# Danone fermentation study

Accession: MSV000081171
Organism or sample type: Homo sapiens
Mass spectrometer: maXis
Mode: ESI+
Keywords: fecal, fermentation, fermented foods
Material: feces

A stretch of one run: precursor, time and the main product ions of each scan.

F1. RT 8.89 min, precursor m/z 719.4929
<peaks>
184.8852  2
187.1487  2
225.1895  2
226.9534  4
267.1668  2
294.9584  2
362.9255  2
422.9041  2
456.8593  2
505.3287  2
515.8828  2
603.4243  2
693.3959  2
698.4876  4
699.4712  2
717.0150  7
717.5245  9
719.4943  100
</peaks>

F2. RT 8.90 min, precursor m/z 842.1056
<peaks>
99.0815  15
117.0910  23
175.1290  22
226.9528  35
273.1858  16
430.9067  24
447.2930  26
505.3295  26
563.3717  31
621.4239  29
679.4580  31
737.5043  16
738.4952  15
757.0053  15
795.5343  20
838.5654  14
839.5688  17
842.1021  100
</peaks>

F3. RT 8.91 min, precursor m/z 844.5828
<peaks>
117.0923  1
273.1861  1
389.2555  1
447.2934  1
563.3779  1
679.4656  1
834.0968  1
841.2388  1
841.5813  1
841.9040  1
842.1047  5
842.6050  5
844.5823  100
</peaks>

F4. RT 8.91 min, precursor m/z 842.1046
<peaks>
175.1299  26
226.9512  26
271.1519  16
273.1907  17
389.2490  15
447.2920  21
503.3188  18
505.3346  28
563.3792  37
621.4240  28
679.4555  25
680.4686  23
737.4979  32
738.5102  15
795.5344  15
833.6057  20
839.5618  17
842.1104  100
</peaks>

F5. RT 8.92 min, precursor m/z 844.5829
<peaks>
117.0916  1
175.1321  1
389.2512  1
447.2933  1
505.3361  1
563.3763  1
621.4193  1
737.5017  1
795.5455  1
841.5840  1
842.1032  4
842.6076  4
844.5832  100
</peaks>

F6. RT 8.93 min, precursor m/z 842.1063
<peaks>
175.1333  20
213.1084  16
226.9532  20
244.1690  14
255.1540  12
273.1888  13
313.2006  12
331.2096  14
371.2397  12
389.2567  19
447.2914  22
505.3405  29
563.3783  31
621.4180  31
679.4606  28
737.5044  21
795.5427  26
842.1064  100
</peaks>

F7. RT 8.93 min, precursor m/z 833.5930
<peaks>
117.0906  100
157.1022  40
175.1351  87
186.1234  51
215.1452  83
226.9516  53
233.1765  36
244.1661  51
273.1865  62
331.2343  36
389.2611  41
447.3012  60
563.3705  52
621.4199  43
679.4550  37
829.5630  77
830.0547  96
830.5653  72
</peaks>

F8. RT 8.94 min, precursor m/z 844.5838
<peaks>
117.0929  1
175.1324  1
215.1445  1
389.2520  1
447.2943  1
505.3344  1
563.3760  1
621.4167  1
679.4557  1
738.5058  1
841.5856  1
842.1064  5
842.6082  5
844.5843  100
</peaks>

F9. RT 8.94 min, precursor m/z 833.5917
<peaks>
99.0802  37
117.0907  43
175.1306  42
186.1215  35
215.1461  36
226.9512  52
244.1684  66
273.1859  47
302.2078  35
447.2948  37
505.3366  41
563.3732  36
621.4275  44
679.4594  55
737.4965  36
829.5628  77
830.0649  100
830.5657  76
</peaks>

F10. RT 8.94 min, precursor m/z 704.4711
<peaks>
101.0980  3
158.9624  3
184.8884  5
218.9162  4
226.9510  13
284.8096  3
365.1393  18
417.2280  4
430.9078  8
498.9019  3
653.9477  3
681.9699  4
700.7802  3
701.4926  5
701.9984  6
702.4937  9
702.5658  3
704.4734  100
</peaks>

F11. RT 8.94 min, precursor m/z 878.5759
<peaks>
184.8889  3
302.2202  2
337.1139  3
366.1383  2
387.2445  3
843.5681  10
844.0807  12
844.4040  4
844.5839  100
845.0848  80
845.5007  3
845.5876  63
846.0878  21
846.5845  5
847.0952  3
874.1114  6
875.1037  3
876.6474  3
</peaks>

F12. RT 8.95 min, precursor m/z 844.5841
<peaks>
389.2539  1
447.2958  1
505.3289  1
563.3798  1
621.4175  1
679.4608  1
737.5048  1
841.5907  1
842.1086  5
842.6096  5
844.5840  100
</peaks>

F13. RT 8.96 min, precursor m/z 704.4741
<peaks>
90.9784  3
184.8926  4
200.9531  4
226.9529  15
300.8843  3
334.7183  3
362.9235  3
365.1364  14
366.1364  7
430.9161  8
504.8999  3
669.4124  3
682.4674  3
701.4604  8
701.9980  8
702.4855  9
702.9332  3
704.4731  100
</peaks>

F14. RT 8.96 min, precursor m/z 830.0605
<peaks>
117.0902  13
157.1205  9
175.1326  7
215.1449  11
244.1642  9
273.1872  20
302.2094  11
447.2927  11
505.3282  9
561.3586  8
563.3823  14
621.4257  11
679.4640  14
737.4963  11
795.5452  7
807.0484  7
828.5473  21
830.0605  100
</peaks>

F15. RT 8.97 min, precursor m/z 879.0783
<peaks>
184.8883  4
226.9473  3
835.5601  2
836.0536  3
843.5710  11
844.0848  12
844.4299  2
844.4963  5
844.5838  100
844.9539  3
845.0851  68
845.5875  41
846.0925  22
846.5887  3
847.0985  2
856.0592  2
875.6089  3
877.5256  3
</peaks>

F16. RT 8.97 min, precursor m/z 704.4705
<peaks>
158.9668  10
200.9503  6
226.9491  17
281.1615  3
336.9902  6
362.9271  11
365.1377  20
430.9110  5
443.3206  3
492.6591  4
498.9019  6
681.4575  9
686.4564  4
701.3480  4
701.9946  8
702.4946  13
702.8324  6
704.4719  100
</peaks>

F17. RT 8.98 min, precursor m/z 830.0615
<peaks>
87.0449  5
99.0785  5
117.0905  10
175.1326  7
215.1441  6
233.1756  5
244.1658  7
273.1836  7
302.2066  7
389.2626  5
447.2939  6
505.3352  5
621.4160  6
806.5497  8
827.0859  9
827.5925  9
828.5580  13
830.0591  100
</peaks>

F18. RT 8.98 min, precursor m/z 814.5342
<peaks>
87.0432  5
150.1290  2
226.9566  3
609.7994  2
741.5238  2
762.5158  2
763.0159  2
763.8374  2
785.5082  2
791.5309  4
791.5642  4
792.0298  5
792.5400  2
811.5884  2
811.6228  2
812.0583  10
812.5671  7
814.5363  100
</peaks>

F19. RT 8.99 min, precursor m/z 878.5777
<peaks>
226.9544  5
337.1054  4
388.8431  3
679.4485  3
807.0540  4
843.5738  6
844.0802  13
844.5121  5
844.5790  100
845.0834  93
845.5862  48
846.0759  14
846.5853  7
847.0929  5
874.0857  4
874.6102  5
875.0946  5
875.6152  3
</peaks>

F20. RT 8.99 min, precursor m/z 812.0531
<peaks>
87.0431  58
218.9172  29
226.9510  50
337.1042  35
608.8889  18
698.4799  24
712.9116  19
762.5333  19
763.0143  23
764.8579  19
791.5316  100
792.0267  77
792.5441  23
808.0472  26
808.5404  35
809.5284  22
809.6007  29
812.0504  79
</peaks>

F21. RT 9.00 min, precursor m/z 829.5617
<peaks>
115.0748  3
117.0895  4
175.1333  4
184.8898  3
226.9489  3
389.2498  4
447.2937  4
505.3302  3
621.4249  4
679.4647  3
795.5479  3
806.5614  10
807.0673  4
807.5642  3
826.5644  3
827.0760  4
827.5830  7
829.5593  100
</peaks>

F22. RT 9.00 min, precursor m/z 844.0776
<peaks>
215.1422  5
389.2496  8
505.3326  9
563.3803  10
564.3744  7
621.4268  10
679.4592  7
738.5147  7
795.5397  5
814.5402  16
815.0411  15
840.8937  9
841.5775  18
841.9081  9
842.0427  6
842.1119  38
842.2596  7
844.0751  100
</peaks>

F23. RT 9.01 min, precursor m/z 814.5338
<peaks>
81.0320  1
87.0450  3
200.1265  2
200.9548  1
226.9572  1
258.1640  1
337.1043  1
707.4504  1
762.4910  1
763.0155  1
768.5421  1
791.5287  5
792.0352  3
792.5391  2
811.4876  1
812.0575  11
812.5591  12
814.5365  100
</peaks>

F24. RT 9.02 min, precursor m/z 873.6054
<peaks>
117.0861  3
158.9620  6
200.9544  5
226.9556  11
233.1640  3
430.9218  6
587.5516  4
843.5889  6
844.5849  27
845.0165  4
845.0808  15
845.5728  10
846.1087  4
869.5504  5
869.5996  3
871.1069  3
871.6223  9
873.6062  100
</peaks>

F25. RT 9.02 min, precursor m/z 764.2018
<peaks>
87.0434  33
198.1196  24
226.9499  100
293.2302  27
352.7971  38
362.9292  32
447.2893  27
530.8586  46
556.7538  27
648.6960  26
705.4161  32
755.8834  26
760.5636  25
761.5308  33
761.8655  39
761.9882  24
762.1968  55
762.5432  38
</peaks>

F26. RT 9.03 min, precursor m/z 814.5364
<peaks>
81.0307  1
87.0442  3
200.1220  1
203.1276  1
243.9400  1
475.2873  1
649.4122  1
676.9327  1
740.0122  1
762.5029  1
763.5008  1
770.5068  1
791.5349  8
792.0329  5
792.5285  1
812.0635  9
812.5638  7
814.5358  100
</peaks>

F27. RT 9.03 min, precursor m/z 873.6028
<peaks>
117.0899  2
184.8867  2
186.1258  2
226.9502  7
284.8094  2
430.9185  3
447.2967  2
566.8817  2
844.5851  13
845.0864  9
845.5919  5
846.0716  2
846.6022  2
863.2087  2
869.5940  2
871.1215  7
871.6319  4
873.6019  100
</peaks>

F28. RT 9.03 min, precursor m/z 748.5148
<peaks>
157.1194  5
158.9639  5
226.9552  4
336.9365  4
703.9304  3
727.9977  3
744.4639  3
744.8380  18
745.1813  24
745.3550  5
745.4391  3
745.5204  10
745.8456  6
746.0413  6
746.1705  4
746.5020  9
746.6063  5
748.5140  100
</peaks>

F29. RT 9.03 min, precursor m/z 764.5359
<peaks>
87.0461  3
101.0694  3
158.9608  8
226.9468  3
325.2207  3
337.1086  4
420.9046  3
496.8306  4
554.3751  3
727.4748  4
727.9692  3
736.5176  3
761.8679  3
762.4991  3
762.5400  6
762.8671  5
763.0104  5
764.5327  100
</peaks>

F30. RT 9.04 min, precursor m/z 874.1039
<peaks>
158.9624  2
184.8885  1
186.1243  1
226.9504  3
430.9156  2
566.9014  1
680.4754  1
786.0238  1
843.5501  2
844.5869  7
845.0828  3
845.5546  2
870.6115  2
871.1275  5
871.6311  4
872.1391  2
872.5842  11
874.1088  100
</peaks>

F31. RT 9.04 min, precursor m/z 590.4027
<peaks>
186.1256  2
226.9506  2
252.8773  4
587.4603  2
587.5497  100
588.5532  44
590.4017  30
</peaks>

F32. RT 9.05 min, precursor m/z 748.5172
<peaks>
87.0445  4
99.0785  3
158.9631  3
184.8877  4
200.9478  2
226.9439  3
293.7048  3
320.8809  2
744.8416  11
744.9604  4
745.1763  12
745.4335  3
745.5139  11
745.5878  3
745.8484  7
746.0636  5
746.5411  8
748.5193  100
</peaks>

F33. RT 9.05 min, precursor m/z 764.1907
<peaks>
81.0331  5
226.9480  13
338.0732  5
341.7158  4
352.7958  4
360.2018  4
394.7477  5
409.7613  6
447.2938  4
674.2330  4
719.3569  6
744.8273  4
757.2166  5
761.8411  12
762.2089  6
762.4523  6
762.5257  14
764.1936  100
</peaks>

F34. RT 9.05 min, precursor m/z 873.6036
<peaks>
117.0912  1
158.9679  1
226.9518  3
255.1583  1
430.9170  2
563.3887  1
566.8873  1
679.4500  1
844.0765  1
844.5767  2
845.0831  2
863.1238  1
870.6108  1
870.7078  1
870.8630  1
871.1282  5
871.6334  6
873.6053  100
</peaks>

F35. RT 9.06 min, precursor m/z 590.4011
<peaks>
81.0316  2
117.0909  2
226.9510  3
320.8642  3
352.7988  2
352.9040  2
587.5480  100
588.3972  4
588.5551  52
588.8964  3
590.4017  60
</peaks>

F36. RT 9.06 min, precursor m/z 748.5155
<peaks>
99.0820  3
157.1188  5
184.8843  3
206.1373  3
215.1474  3
226.9514  6
252.8771  4
738.0107  3
744.4936  3
744.8277  7
745.1871  16
745.4720  4
745.5192  8
745.5815  5
745.8341  7
746.0314  7
746.5416  10
748.5200  100
</peaks>

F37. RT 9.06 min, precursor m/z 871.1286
<peaks>
175.1312  31
197.1153  28
213.1090  35
226.9532  100
233.1822  28
387.2347  28
389.2473  36
429.2758  33
430.9133  26
562.3784  24
566.9006  40
621.4324  46
622.4103  26
679.4924  25
795.5449  31
867.5950  26
868.6259  30
871.1252  98
</peaks>

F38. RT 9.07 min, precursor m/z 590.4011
<peaks>
81.0317  3
186.1243  2
305.8738  1
329.1974  1
447.2896  2
506.3338  1
587.4530  1
587.5493  62
588.4076  2
588.4736  2
588.5527  32
590.4009  100
</peaks>

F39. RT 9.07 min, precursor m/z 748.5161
<peaks>
90.9756  3
157.1228  3
175.1309  3
226.9515  4
243.9401  3
252.8792  6
340.0792  3
429.2802  3
447.9006  3
701.4746  3
744.8439  8
745.1697  5
745.5181  9
745.5828  3
745.8290  4
746.0139  3
746.5390  7
748.5158  100
</peaks>

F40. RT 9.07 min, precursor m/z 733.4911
<peaks>
90.9741  4
194.1228  3
226.9521  28
362.9277  7
421.2516  4
429.2888  3
430.8697  3
430.9153  7
643.6628  4
681.9866  3
690.4617  4
698.4708  4
710.4916  9
710.9946  4
730.5113  3
731.0168  11
731.5175  8
733.4933  100
</peaks>

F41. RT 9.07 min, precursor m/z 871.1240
<peaks>
117.0922  21
158.9602  18
175.1309  23
226.9492  41
447.2906  24
503.3060  17
505.3465  28
563.3806  32
603.4073  21
621.4186  24
679.4615  25
737.5021  20
795.5507  19
853.5971  16
867.5751  20
868.5754  25
869.5476  15
871.1193  100
</peaks>

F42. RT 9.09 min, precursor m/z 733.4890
<peaks>
99.0810  3
158.9641  5
175.1305  4
226.9505  10
430.9176  10
543.3352  3
575.3095  3
632.4145  3
646.9827  3
689.4501  4
691.4588  3
710.4943  7
710.9814  3
711.4918  4
712.5234  3
731.0159  14
731.5085  11
733.4915  100
</peaks>

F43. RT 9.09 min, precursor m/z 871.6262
<peaks>
117.0891  22
226.9527  22
244.1629  15
302.2111  13
387.2299  16
389.2487  20
447.2991  20
503.3284  17
505.3344  27
563.3810  26
564.3811  14
619.4020  15
621.4172  20
679.4589  19
737.4940  35
867.5662  14
870.1078  16
871.6292  100
</peaks>

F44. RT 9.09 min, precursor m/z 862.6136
<peaks>
99.0801  24
115.0720  25
117.0915  100
175.1325  38
215.1446  25
226.9544  34
244.1681  32
273.1848  46
387.2328  28
389.2474  38
505.3373  39
563.3737  29
621.4104  47
679.4620  24
737.4987  38
858.5785  65
859.0772  93
859.5871  49
</peaks>

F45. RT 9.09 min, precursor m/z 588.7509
<peaks>
81.0318  57
117.0918  59
184.8896  100
215.1517  36
226.9485  49
229.1538  41
233.1781  36
244.1664  38
247.8326  51
248.1645  62
267.1768  39
333.2042  34
389.2569  55
438.2877  43
505.3414  81
</peaks>

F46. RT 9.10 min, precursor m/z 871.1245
<peaks>
117.0924  9
158.9627  9
226.9531  26
302.2068  14
387.2389  11
447.2931  13
503.3202  8
505.3303  18
561.3707  8
563.3719  9
566.8926  13
621.4265  14
677.4517  10
679.4623  20
735.4874  8
737.5012  11
795.5323  9
871.1259  100
</peaks>

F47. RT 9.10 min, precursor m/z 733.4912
<peaks>
157.1240  5
158.9641  4
162.9811  3
226.9511  7
362.9185  3
371.2427  3
421.2308  3
429.2773  2
430.9083  4
537.3430  3
681.4666  3
710.4842  5
710.9962  5
712.4670  3
724.9763  3
731.0059  4
731.5238  8
733.4937  100
</peaks>

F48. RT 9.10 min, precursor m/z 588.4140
<peaks>
81.0331  73
99.0809  55
184.8857  84
244.1652  73
247.8292  100
248.1582  66
267.1773  50
273.1847  59
313.1966  53
380.2427  51
389.2496  50
438.2861  47
447.2910  72
545.3765  49
563.3743  75
585.4618  46
</peaks>

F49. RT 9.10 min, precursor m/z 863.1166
<peaks>
99.0840  51
117.0919  49
175.1319  63
186.1246  77
215.1414  46
244.1668  46
302.2080  79
447.2912  44
505.3367  44
563.3767  50
621.4225  57
679.4630  46
737.5013  38
858.5805  43
859.0820  100
859.5817  99
860.0851  45
860.5959  55
</peaks>

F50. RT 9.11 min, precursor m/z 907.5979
<peaks>
158.9616  6
226.9504  3
284.8247  3
806.5471  3
872.5974  14
873.0894  7
873.4978  4
873.6022  84
873.9794  6
874.1077  100
874.3848  3
874.4877  4
874.6063  44
875.1183  21
875.6063  7
876.0974  2
903.1439  3
905.6483  3
</peaks>

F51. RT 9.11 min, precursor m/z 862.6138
<peaks>
99.0806  14
101.0948  13
117.0899  29
157.1237  14
175.1338  31
186.1241  14
215.1425  23
226.9506  13
244.1673  34
273.1884  29
302.2114  22
563.3764  23
621.4135  14
737.5076  16
858.5812  81
859.0835  100
859.5836  60
860.0914  27
</peaks>

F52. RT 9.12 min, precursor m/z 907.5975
<peaks>
158.9634  3
226.9537  7
498.8986  2
702.8931  3
872.5953  12
873.0415  3
873.0952  4
873.5123  2
873.6032  100
873.7045  3
874.1100  88
874.6057  45
875.1105  19
875.6139  5
876.1070  2
903.0996  2
905.6351  4
907.6088  4
</peaks>

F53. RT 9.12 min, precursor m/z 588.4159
<peaks>
81.0319  64
117.0918  75
157.1230  34
175.1348  79
215.1457  41
247.8310  96
267.1776  100
286.8626  37
329.1917  41
380.7478  33
438.7980  44
447.2906  51
448.2893  30
503.3321  37
553.3740  34
554.4764  29
586.9048  36
</peaks>

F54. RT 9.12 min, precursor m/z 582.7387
<peaks>
81.0315  81
99.0813  46
117.0880  44
186.1255  64
215.1502  58
233.1775  53
244.1696  44
247.8272  62
248.1665  56
273.1902  46
371.2409  55
429.2832  59
438.2926  60
447.2898  100
563.3718  49
580.0441  84
580.3865  82
580.7212  44
</peaks>

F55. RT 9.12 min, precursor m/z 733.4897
<peaks>
99.0798  4
101.0953  3
157.1211  3
158.9657  4
175.1289  3
184.8887  3
216.9232  3
226.9505  19
238.1539  3
337.1099  3
362.9269  7
430.9128  11
598.7521  3
710.4971  7
710.9714  5
711.0081  3
731.5120  5
733.4924  100
</peaks>

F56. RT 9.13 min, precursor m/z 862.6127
<peaks>
101.0951  11
117.0904  15
157.1232  13
175.1330  15
186.1227  12
215.1441  23
244.1665  17
273.1901  30
302.2081  17
331.2310  18
505.3355  13
563.3761  15
621.4194  17
737.5034  11
858.5806  80
859.0841  100
859.5900  63
860.0909  29
</peaks>

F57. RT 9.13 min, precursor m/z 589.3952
<peaks>
81.0345  6
117.0910  7
175.1340  6
186.1240  7
227.8128  5
247.8326  11
267.1784  7
352.8958  5
380.2562  5
389.2468  9
409.2636  5
429.2808  6
447.2929  6
505.3362  8
563.3805  8
564.3893  6
587.5502  100
589.4007  92
</peaks>

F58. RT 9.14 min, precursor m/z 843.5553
<peaks>
87.0442  4
226.9557  1
756.4880  1
756.9895  1
797.5524  1
814.5292  2
820.5554  8
821.0546  7
821.5614  5
822.0647  1
839.6096  2
840.9111  2
841.0825  12
841.2611  3
841.5850  18
841.9095  4
841.9727  1
843.5589  100
</peaks>

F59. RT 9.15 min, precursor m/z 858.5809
<peaks>
115.0766  7
117.0905  10
175.1334  6
186.1237  5
215.1436  6
302.2098  7
447.2946  8
505.3405  10
563.3787  5
621.4213  10
679.4620  9
737.4996  6
795.5466  6
835.5746  15
836.0764  7
855.6525  7
856.6080  9
858.5790  100
</peaks>

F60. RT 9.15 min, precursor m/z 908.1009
<peaks>
216.9198  2
226.9494  7
284.8115  2
430.9156  2
872.6028  10
873.1017  9
873.6046  99
873.8679  3
873.9537  3
874.1057  100
874.2001  2
874.4977  2
874.6097  61
875.1122  22
875.4932  2
875.6149  6
905.6332  2
908.1030  3
</peaks>
